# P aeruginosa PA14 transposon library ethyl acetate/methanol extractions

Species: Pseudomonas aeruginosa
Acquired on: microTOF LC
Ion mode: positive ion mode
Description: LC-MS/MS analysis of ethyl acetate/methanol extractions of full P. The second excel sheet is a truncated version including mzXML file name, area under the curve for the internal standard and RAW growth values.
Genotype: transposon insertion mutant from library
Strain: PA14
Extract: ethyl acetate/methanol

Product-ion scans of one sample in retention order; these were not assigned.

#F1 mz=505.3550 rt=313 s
83.089 4
97.066 6
111.120 5
135.120 37
136.123 6
153.129 100
154.130 6
171.141 61
172.144 8

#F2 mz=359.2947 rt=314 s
67.061 5
69.075 5
81.072 5
93.072 12
97.064 5
98.072 7
105.047 6
107.088 10
109.102 10
111.088 6
135.122 41
136.119 14
153.130 100
154.148 5
171.138 21

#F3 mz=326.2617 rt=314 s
130.065 7
159.071 59
160.071 7
172.079 100
173.084 18
183.074 4
184.081 8
185.084 11
186.094 8
188.076 7
198.094 27
199.096 4
200.111 10
210.094 6
262.022 5
324.234 82

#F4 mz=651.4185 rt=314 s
83.047 7
85.033 9
97.033 8
111.116 8
135.122 49
136.112 8
147.067 9
151.083 8
153.131 74
154.139 15
171.143 100
172.152 15
183.065 8
201.083 14
275.121 14
299.183 13
326.266 9
406.043 7

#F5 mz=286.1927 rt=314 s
144.083 7
145.034 9
146.062 12
147.070 12
160.075 14
172.081 10
175.067 48
185.089 7
186.058 100
188.076 32
189.074 17
192.065 8
198.098 8
202.089 9
216.096 8
256.163 7
284.203 12
284.337 10

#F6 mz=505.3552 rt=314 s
93.074 5
107.089 5
135.120 32
153.131 100
154.134 7
171.141 50
172.145 5

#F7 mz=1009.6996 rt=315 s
129.059 4
135.119 10
147.069 4
153.131 44
154.134 5
171.142 100
172.144 12
189.152 37
239.095 5
257.106 5
275.116 5
293.127 13
341.272 15
359.283 15

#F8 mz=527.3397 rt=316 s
169.051 6
185.018 5
187.064 8
209.088 4
211.133 75
212.138 5
357.191 100
358.196 15
381.263 93
382.270 20

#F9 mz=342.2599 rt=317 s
132.005 16
158.065 41
159.072 69
160.083 17
162.057 35
172.078 100
173.088 16
175.066 50
184.079 15
186.093 45
188.080 22
198.100 26
200.107 33
210.094 16
227.125 14
244.134 38
324.234 45
340.300 15

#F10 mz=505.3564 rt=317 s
97.066 6
109.108 6
111.122 11
115.082 5
135.122 21
153.131 100
154.135 7
171.140 40
172.144 5

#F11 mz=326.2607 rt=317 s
101.035 20
120.051 17
146.029 30
159.068 100
172.076 84
173.084 25
175.068 28
178.054 16
180.050 20
183.074 21
185.085 20
190.027 44
191.051 20
198.100 43
214.133 20
256.173 31
288.204 17
324.235 83

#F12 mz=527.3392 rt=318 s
110.104 10
153.127 8
169.054 12
171.131 10
182.996 8
185.037 12
211.132 50
228.113 9
242.160 16
268.166 9
330.158 9
357.192 100
358.192 23
381.264 93
382.269 22
415.228 8
426.240 8
525.337 10

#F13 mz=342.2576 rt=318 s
135.908 18
158.060 39
159.072 100
160.076 37
162.058 25
172.079 81
175.067 17
186.092 28
196.079 13
198.091 13
199.099 15
200.111 22
212.106 25
218.219 14
228.149 17
240.144 19
324.235 71
325.253 17

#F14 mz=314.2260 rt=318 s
118.062 12
146.063 47
147.070 23
155.066 13
156.084 15
169.094 12
170.102 32
172.075 17
175.067 100
176.068 32
186.062 63
188.072 59
189.082 29
198.093 46
202.094 20
227.107 33
255.124 13
312.239 37

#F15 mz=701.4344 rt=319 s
111.049 14
211.139 24
239.188 12
297.103 12
315.106 49
317.106 15
333.122 16
389.290 12
395.300 13
409.293 100
409.416 12
410.306 22
411.293 16
503.262 16
554.187 12
555.352 21
556.356 16
607.875 15

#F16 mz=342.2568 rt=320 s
144.083 8
145.055 7
158.062 12
159.069 100
171.081 7
172.079 31
173.080 7
174.046 7
175.068 26
186.103 9
188.072 14
200.110 12
210.094 8
212.127 8
245.143 7
282.198 9
324.239 19
325.246 7

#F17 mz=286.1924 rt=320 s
131.055 9
146.056 10
147.076 16
157.057 6
159.068 10
174.061 14
175.066 41
176.070 10
185.086 8
186.061 100
187.068 11
188.076 25
189.088 10
200.072 15
201.082 18
216.106 11
217.100 8
284.334 33

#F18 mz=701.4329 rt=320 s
182.979 4
211.136 11
239.169 7
315.109 85
316.115 15
317.110 6
333.118 7
357.207 11
385.234 5
401.189 4
409.296 100
410.301 12
417.842 4
503.255 14
504.270 5
531.282 10
555.353 22
556.347 5

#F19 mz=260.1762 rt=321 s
146.064 7
147.070 24
158.057 14
159.068 8
162.065 7
172.075 10
175.063 100
176.070 8
186.048 16
188.081 18
189.084 12
258.156 7

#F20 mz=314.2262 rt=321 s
128.059 17
146.066 25
158.065 17
170.099 17
172.075 40
174.054 34
175.066 100
181.113 18
184.078 20
185.089 17
186.056 63
187.060 15
188.075 33
189.070 15
214.090 17
230.130 21
233.079 23
312.210 39

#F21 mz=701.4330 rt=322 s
151.020 5
169.052 6
211.132 50
229.076 5
229.144 4
307.185 4
315.111 98
316.112 6
333.112 11
334.117 5
349.164 5
357.195 16
391.110 4
409.292 100
410.298 16
503.253 19
555.354 21
556.352 7

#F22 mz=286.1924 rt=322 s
105.040 9
146.064 15
147.068 16
159.068 29
160.075 13
169.019 9
173.080 9
174.062 7
175.065 100
176.072 14
186.058 93
187.057 18
188.076 34
189.101 8
201.114 7
202.087 13
204.095 10
284.338 29

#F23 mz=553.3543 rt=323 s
169.053 10
185.089 13
187.054 10
211.133 100
212.125 16
241.137 12
253.148 10
258.156 9
268.174 12
286.181 11
343.194 10
357.192 64
358.195 21
407.282 72
408.284 32
409.296 32
425.223 11
497.262 10

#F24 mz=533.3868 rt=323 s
81.072 18
93.074 10
107.088 22
119.089 18
124.079 10
135.121 40
137.132 23
153.129 100
155.148 11
161.135 49
162.146 19
163.148 25
171.143 41
179.143 13
181.155 13
200.171 12
442.524 16
531.385 13

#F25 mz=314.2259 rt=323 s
107.055 15
146.066 21
148.074 14
159.068 35
160.042 17
160.995 14
172.083 35
174.056 13
175.068 100
176.064 13
186.064 77
187.068 15
188.075 58
189.082 16
202.087 22
244.106 13
245.113 14
312.214 17

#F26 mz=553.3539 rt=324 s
95.083 7
112.999 7
173.021 10
184.993 8
199.171 13
211.132 100
237.124 9
239.162 9
286.195 11
287.188 9
288.215 7
326.127 9
357.189 84
385.224 10
407.284 61
408.273 20
409.297 9
457.547 8

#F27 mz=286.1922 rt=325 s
130.064 8
146.058 14
147.075 20
158.065 6
159.070 13
172.081 9
174.055 30
175.063 82
186.056 100
187.065 8
188.070 41
189.077 9
198.097 6
201.078 11
214.095 9
228.951 6
230.129 10
284.334 35

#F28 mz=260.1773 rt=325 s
104.056 8
130.064 6
146.087 11
147.075 10
159.073 12
160.066 9
161.084 5
172.074 9
175.066 100
176.069 12
186.062 10
187.097 7
188.067 14
204.095 7
258.144 8

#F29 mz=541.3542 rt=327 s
136.079 16
161.084 23
169.047 27
211.130 36
212.140 17
227.083 16
251.157 16
260.171 30
286.186 16
342.135 18
357.200 25
371.212 33
395.282 100
395.475 20
396.281 46
399.198 17
418.858 24
497.304 19

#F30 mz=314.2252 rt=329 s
104.052 12
146.056 31
147.070 19
174.059 15
175.065 100
181.086 12
186.064 24
187.067 16
189.079 14
201.091 11
218.105 18
243.120 14
261.155 15
279.238 15
286.183 11
296.190 11
296.333 11
312.210 32

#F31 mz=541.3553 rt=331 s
133.099 13
169.044 18
175.064 10
208.996 10
225.144 19
284.192 14
357.192 31
358.209 16
371.201 13
395.278 100
396.283 23
397.252 12
460.004 15
497.277 21
498.271 13
538.362 12
538.885 11
539.368 11

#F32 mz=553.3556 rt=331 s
153.135 8
169.052 26
185.991 11
187.063 19
211.133 91
219.020 10
237.151 15
277.175 10
280.176 10
313.101 11
357.190 66
358.206 22
383.202 10
385.225 24
407.279 100
408.287 20
409.295 27
411.209 21

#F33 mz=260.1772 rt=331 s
134.056 11
146.064 10
147.072 23
159.069 9
162.056 8
172.083 8
174.053 31
175.064 100
176.069 12
186.059 14
187.054 12
188.070 5
189.082 8
258.150 9

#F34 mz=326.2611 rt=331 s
97.070 32
135.114 29
146.036 42
159.070 66
160.072 32
168.086 26
172.072 100
184.080 69
185.086 37
186.090 57
191.041 31
198.088 26
217.043 34
248.939 31
286.205 38
305.121 29
324.229 29
324.723 28

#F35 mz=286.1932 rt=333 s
142.077 9
146.071 7
147.067 18
159.067 18
162.052 6
174.059 7
175.065 100
186.059 95
187.062 17
188.075 30
190.091 8
200.075 7
201.086 10
216.096 8
226.124 7
236.144 9
258.152 8
284.334 48

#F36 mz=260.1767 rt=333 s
104.049 14
107.055 21
146.064 21
147.080 11
159.068 13
162.048 15
172.083 26
175.066 100
176.073 10
184.075 17
186.059 14
188.077 13
200.071 12
201.118 14
202.087 10
209.088 13
215.113 12
258.153 12

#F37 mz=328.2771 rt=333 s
83.088 11
132.078 10
142.991 9
153.024 14
154.067 9
159.070 44
172.077 96
184.079 34
185.080 14
186.092 28
187.097 11
191.879 18
192.030 13
209.079 12
227.102 19
270.121 11
272.126 22
326.249 100

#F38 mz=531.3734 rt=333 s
81.071 12
93.074 15
95.087 19
107.087 9
111.119 11
135.120 60
137.133 25
138.143 10
153.130 99
154.137 11
155.141 7
161.134 100
163.154 8
171.142 59
172.143 15
179.144 69
181.160 9
511.338 10

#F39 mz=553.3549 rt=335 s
153.127 15
169.048 19
187.064 22
211.133 95
237.144 18
239.164 24
330.203 17
338.291 16
357.192 100
358.195 20
383.215 25
385.217 30
391.173 14
407.281 67
408.273 19
409.292 51
410.312 15
465.262 14

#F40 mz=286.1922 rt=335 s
146.066 17
147.069 21
158.061 8
159.070 19
161.068 10
172.078 9
174.056 10
175.067 39
186.059 100
187.057 12
188.074 46
189.073 8
200.078 8
201.082 8
229.115 8
244.155 8
260.167 7
284.338 29

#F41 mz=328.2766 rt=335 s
81.072 8
138.124 9
159.070 39
163.064 5
172.077 15
173.088 5
184.081 19
185.090 25
186.096 11
190.039 6
198.094 7
201.109 7
209.088 5
229.120 5
242.147 6
255.141 5
256.162 5
326.248 100

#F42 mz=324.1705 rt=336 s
81.072 30
146.048 16
159.068 24
161.020 23
168.084 22
172.075 22
184.080 92
185.011 16
185.085 100
190.034 23
192.047 22
209.097 17
254.126 23
263.116 31

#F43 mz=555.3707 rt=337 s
169.049 17
187.066 14
200.162 9
211.135 52
212.141 12
238.127 8
239.176 14
270.191 18
313.090 14
357.192 100
358.199 14
359.185 12
385.224 44
407.286 15
408.270 9
409.294 82
410.298 30
553.333 19

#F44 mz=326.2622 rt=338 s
157.025 13
159.068 100
168.087 25
172.080 70
173.081 20
184.080 87
185.088 93
186.099 47
192.180 21
198.093 32
200.071 19
214.123 16
238.108 13
240.138 14
242.148 15
245.103 15
281.127 14
324.227 14

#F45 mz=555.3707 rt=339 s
169.050 8
211.135 65
239.165 31
240.171 10
270.195 10
313.109 13
357.194 83
358.194 21
359.196 10
363.982 8
382.129 7
385.228 28
386.232 18
409.295 100
410.300 33
411.204 11
451.252 11
465.244 7

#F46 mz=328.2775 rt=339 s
130.072 7
146.033 7
159.069 60
160.074 19
168.080 7
172.077 69
173.084 16
175.056 9
181.173 9
184.084 16
185.081 9
190.039 7
195.108 10
255.134 13
291.156 10
312.189 8
326.252 100
326.392 7

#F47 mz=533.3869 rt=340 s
69.076 6
93.074 7
97.102 6
98.097 6
111.121 8
125.097 16
135.122 16
153.131 100
154.133 13
163.151 94
164.157 9
171.142 27
181.162 60
182.160 12
197.125 8
199.172 49
200.171 21
217.185 6

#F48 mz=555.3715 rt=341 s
169.050 20
187.057 13
211.133 62
212.134 11
239.165 14
313.106 12
357.194 87
358.198 9
385.221 41
386.248 7
409.295 100
410.306 13
411.216 8
411.296 7
423.215 10
451.231 7
535.339 11
553.341 11

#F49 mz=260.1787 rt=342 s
146.060 7
147.074 12
148.074 13
158.068 18
160.075 14
162.065 16
173.079 10
175.066 100
176.078 11
188.074 14
189.087 15
200.117 20
244.185 10
258.164 10

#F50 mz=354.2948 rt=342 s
159.071 22
172.076 100
173.084 18
185.089 10
186.098 50
249.131 13
256.173 10
284.192 7
318.050 7
321.184 8
351.252 12
352.271 30

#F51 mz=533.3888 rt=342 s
82.080 5
83.088 5
109.105 7
111.080 4
135.120 14
139.115 5
153.131 53
154.134 8
163.151 50
164.155 6
171.142 27
181.162 100
182.169 6
199.172 35
200.177 9
393.198 4

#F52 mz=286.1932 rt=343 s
146.066 19
147.071 11
157.088 10
159.066 12
161.052 11
170.065 11
175.065 76
176.073 20
184.075 16
186.059 100
187.063 12
188.074 28
200.076 20
201.076 14
202.087 11
213.108 14
243.121 12
284.343 16

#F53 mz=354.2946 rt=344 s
159.070 83
172.080 100
173.088 45
178.216 36
185.086 24
198.092 43
200.107 30
228.141 24
242.118 25
298.213 34
332.129 26
336.277 23
352.271 88

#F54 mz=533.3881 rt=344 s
83.086 8
95.087 7
97.064 18
97.104 17
107.082 15
109.103 14
110.111 7
125.097 7
135.122 34
153.132 97
154.138 15
163.149 100
171.142 51
181.161 84
182.168 15
199.172 37
200.177 10
215.094 8

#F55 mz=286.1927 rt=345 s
146.056 18
147.070 19
159.072 29
162.065 9
172.086 12
173.088 10
175.063 100
176.071 9
184.079 18
185.046 10
186.059 96
187.063 14
188.073 15
189.073 12
201.080 11
228.103 10
254.157 10
284.331 14

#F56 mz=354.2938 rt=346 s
146.064 26
148.120 26
159.072 60
160.067 31
172.078 75
173.088 27
184.079 52
198.092 46
199.099 33
219.171 26
222.159 21
228.151 26
243.171 30
270.184 21
282.176 25
284.332 30
312.245 26
352.272 100

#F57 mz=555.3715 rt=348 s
169.048 6
211.132 52
212.136 5
239.165 15
268.187 4
357.193 61
358.193 13
385.224 22
409.297 100
410.301 24

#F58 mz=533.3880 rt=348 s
81.072 9
83.088 11
95.092 13
97.106 6
107.088 8
111.113 9
121.106 7
135.122 37
136.126 6
153.130 100
154.133 10
163.152 58
164.154 20
171.141 60
181.161 55
182.162 6
199.174 36
217.175 6

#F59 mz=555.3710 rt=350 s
155.145 10
187.062 24
211.134 46
217.043 14
239.169 22
240.170 12
270.161 9
272.168 14
288.182 10
294.186 10
298.223 12
357.195 77
379.130 11
385.223 43
392.237 11
409.298 100
410.293 54
411.312 13

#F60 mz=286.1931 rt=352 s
130.068 6
144.083 5
146.064 5
147.067 10
159.067 8
161.084 5
171.072 6
174.056 12
175.066 100
184.077 11
186.060 49
187.058 6
188.077 10
189.082 11
202.089 12
228.093 8
242.117 7
284.342 8

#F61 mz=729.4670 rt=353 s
95.089 7
169.052 23
187.062 7
237.134 8
239.178 8
315.110 26
316.118 26
332.082 9
333.113 16
396.325 8
409.182 8
437.326 100
503.249 10
531.282 25
532.284 12
583.392 30
584.382 8
589.546 7

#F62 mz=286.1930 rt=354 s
127.043 6
146.064 18
147.071 11
148.074 7
158.097 6
159.072 19
162.049 10
171.073 5
174.056 24
175.066 100
176.076 7
186.060 60
187.058 16
188.071 20
202.087 6
212.122 6
214.117 5
241.127 6

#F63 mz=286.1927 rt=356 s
107.095 9
115.061 15
116.055 14
146.064 30
147.071 22
149.918 8
155.074 9
159.066 18
175.066 87
176.065 16
181.087 9
185.080 9
186.057 100
188.065 16
189.082 10
198.096 9
202.087 9
214.111 8

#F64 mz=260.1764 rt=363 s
104.056 39
147.075 39
160.083 23
175.067 100
176.069 34
186.087 33
188.083 25
189.073 33
199.099 30
202.096 33
258.161 21

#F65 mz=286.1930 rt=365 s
130.072 12
146.064 37
147.067 14
159.072 9
167.077 9
175.067 84
186.059 100
188.073 24
189.078 8
196.070 9
197.079 8
198.098 9
200.066 9
201.077 8
202.083 15
228.055 5
244.135 5
245.152 12

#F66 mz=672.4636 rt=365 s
97.102 74
144.075 100
249.161 56
289.180 58
485.365 56
527.313 51
606.398 51
638.247 81
658.405 53

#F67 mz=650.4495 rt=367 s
99.110 47
124.086 100
144.083 96
164.108 47
177.112 55
185.115 53
226.949 43
254.137 49
336.126 43
432.325 47
581.235 71
637.299 57

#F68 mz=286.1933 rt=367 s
93.062 9
146.064 24
147.073 25
159.068 10
160.083 10
162.057 9
174.053 27
175.067 61
176.073 10
186.059 100
187.070 12
189.082 10
197.071 11
198.102 10
200.099 11
278.707 13
284.210 20
284.335 11

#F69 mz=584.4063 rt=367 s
144.091 89
211.131 35
237.125 38
286.174 31
297.202 44
298.218 39
326.243 35
328.746 36
341.135 41
366.211 38
384.200 36
386.214 36
437.190 38
525.310 36
563.370 49
564.357 38
581.366 100
582.362 41

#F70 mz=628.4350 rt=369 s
85.104 98
177.111 100
188.101 80
190.118 90
210.112 76
277.101 54
377.221 46
391.177 54
505.526 66
521.007 73
527.590 54
551.322 83
562.379 49
585.098 63

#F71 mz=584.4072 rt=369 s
160.074 36
225.176 62
237.149 33
239.160 40
253.131 34
269.189 41
286.176 52
288.204 100
288.290 37
383.207 60
387.241 49
393.400 37
412.205 36
425.315 37
563.380 48
566.398 41
581.373 100
582.378 56

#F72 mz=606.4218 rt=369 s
155.097 41
166.092 100
188.110 34
255.072 39
334.165 26
372.150 35
377.197 34
405.208 49
407.203 41
432.178 38
492.030 65
554.335 42
562.379 30
604.452 30

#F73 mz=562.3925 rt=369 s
89.066 64
107.088 64
119.089 47
144.075 72
155.137 68
161.119 60
163.154 87
179.149 55
181.161 100
182.040 70
215.132 57
260.167 43
272.199 45
279.196 68
291.198 43
316.188 62
410.292 47
493.346 47

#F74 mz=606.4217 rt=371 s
107.974 45
123.115 40
125.139 45
144.075 57
159.068 58
166.094 60
287.155 58
300.197 55
368.139 43
380.161 51
407.211 100
408.189 49
422.244 45
441.290 43
453.994 43
507.534 45
562.348 45
603.449 47
